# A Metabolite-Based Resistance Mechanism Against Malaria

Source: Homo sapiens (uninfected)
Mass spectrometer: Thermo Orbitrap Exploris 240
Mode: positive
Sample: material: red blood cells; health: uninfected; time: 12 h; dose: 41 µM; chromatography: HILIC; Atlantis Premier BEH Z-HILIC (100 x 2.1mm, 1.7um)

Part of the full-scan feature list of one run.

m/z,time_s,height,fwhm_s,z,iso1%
258.953,158,9.9e4,11,-,-
274.081,158,7.6e4,12,-,-
287.100,158,5.6e4,11,-,-
365.978,158,5.6e4,16,-,-
375.009,159,7.6e4,13,-,-
279.997,159,5.0e4,15,-,-
137.049,160,4.3e5,10,-,-
251.139,160,4.0e5,14,1,18
86.096,160,8.5e4,34,-,-
137.053,160,7.7e4,13,-,-
465.041,160,6.3e4,10,-,-
137.043,161,4.3e5,9,-,-
195.099,161,1.1e5,15,-,-
137.055,161,8.1e4,4,-,-
277.104,161,7.1e4,15,-,-
307.122,161,6.8e4,14,-,-
137.049,163,3.3e5,11,-,-
118.086,163,2.7e5,85,-,-
158.154,163,2.0e5,16,1,14
135.121,163,1.6e5,12,-,-
137.051,163,1.1e5,9,-,-
137.024,163,5.5e4,11,-,-
160.114,163,7.8e4,11,-,-
118.061,163,6.5e4,13,-,-
276.101,164,3.9e5,16,-,-
337.132,164,2.9e5,16,1,17
84.081,164,1.6e5,86,-,-
466.301,164,6.2e4,18,-,-
137.043,165,2.0e5,4,-,-
209.102,165,6.5e4,18,-,-
94.065,166,5.0e5,13,1,7
232.135,166,5.0e4,11,-,-
79.022,168,7.3e4,4,-,-
192.105,168,5.9e4,16,-,-
226.100,169,2.7e5,16,1,14
259.123,169,6.1e4,130,-,-
172.133,170,2.6e5,14,-,-
194.117,170,1.8e5,12,-,-
651.144,173,1.6e5,13,1,43
669.179,174,5.3e4,12,-,-
130.159,176,2.7e5,4,-,-
194.117,176,1.7e5,8,-,-
201.138,176,1.1e5,5,-,-
171.149,176,3.0e5,70,-,-
167.092,176,1.0e5,18,-,-
163.123,176,9.0e4,18,-,-
214.118,176,6.7e4,15,-,-
200.085,177,4.0e5,11,1,11
248.141,177,1.4e5,6,-,-
172.133,178,2.6e5,42,-,-
247.135,178,1.6e5,6,-,-
420.331,178,6.8e4,54,-,-
185.983,182,2.0e5,137,-,-
246.187,182,1.8e5,13,1,17
862.312,182,1.8e5,14,-,-
493.280,183,1.5e5,12,-,-
170.060,183,5.4e4,14,-,-
130.064,183,5.0e4,8,-,-
189.074,184,4.4e5,11,1,7
248.141,184,2.6e5,15,-,-
83.060,184,2.5e5,6,1,9
123.055,184,1.8e5,12,1,12
451.295,184,7.7e4,16,1,31
270.129,184,6.5e4,13,-,-
305.197,185,3.0e5,15,1,25
247.135,185,2.9e5,11,-,-
247.155,185,1.6e5,11,1,27
863.315,185,7.9e4,16,1,36
291.181,186,1.2e5,15,1,20
261.123,186,1.1e5,13,-,-
90.091,186,9.3e4,122,-,-
61.786,186,7.8e4,17,-,-
130.064,186,6.6e4,7,-,-
269.126,187,2.7e5,16,-,-
83.060,187,2.5e5,8,1,9
285.099,187,1.9e5,15,-,-
194.117,187,1.7e5,6,-,-
212.164,187,6.2e4,24,-,-
494.283,187,5.2e4,10,-,-
201.138,188,4.3e5,14,1,13
247.152,188,3.0e5,17,-,-
247.137,188,2.5e5,6,-,-
184.985,188,2.2e5,30,-,-
276.180,188,2.1e5,19,1,17
291.133,188,1.3e5,15,-,-
405.289,188,5.0e4,14,-,-
240.102,190,9.8e4,19,-,-
174.149,190,8.9e4,17,-,-
190.107,191,1.4e5,8,-,-
285.120,191,7.9e4,30,-,-
360.202,191,7.8e4,9,-,-
218.147,192,1.1e5,22,-,-
301.094,192,6.2e4,19,-,-
218.144,195,3.3e5,12,-,-
76.039,195,2.9e5,6,-,-
218.131,195,2.8e5,10,-,-
218.149,195,1.4e5,14,-,-
218.129,195,1.3e5,6,-,-
218.127,195,6.6e4,13,-,-
708.510,196,8.1e4,44,-,-
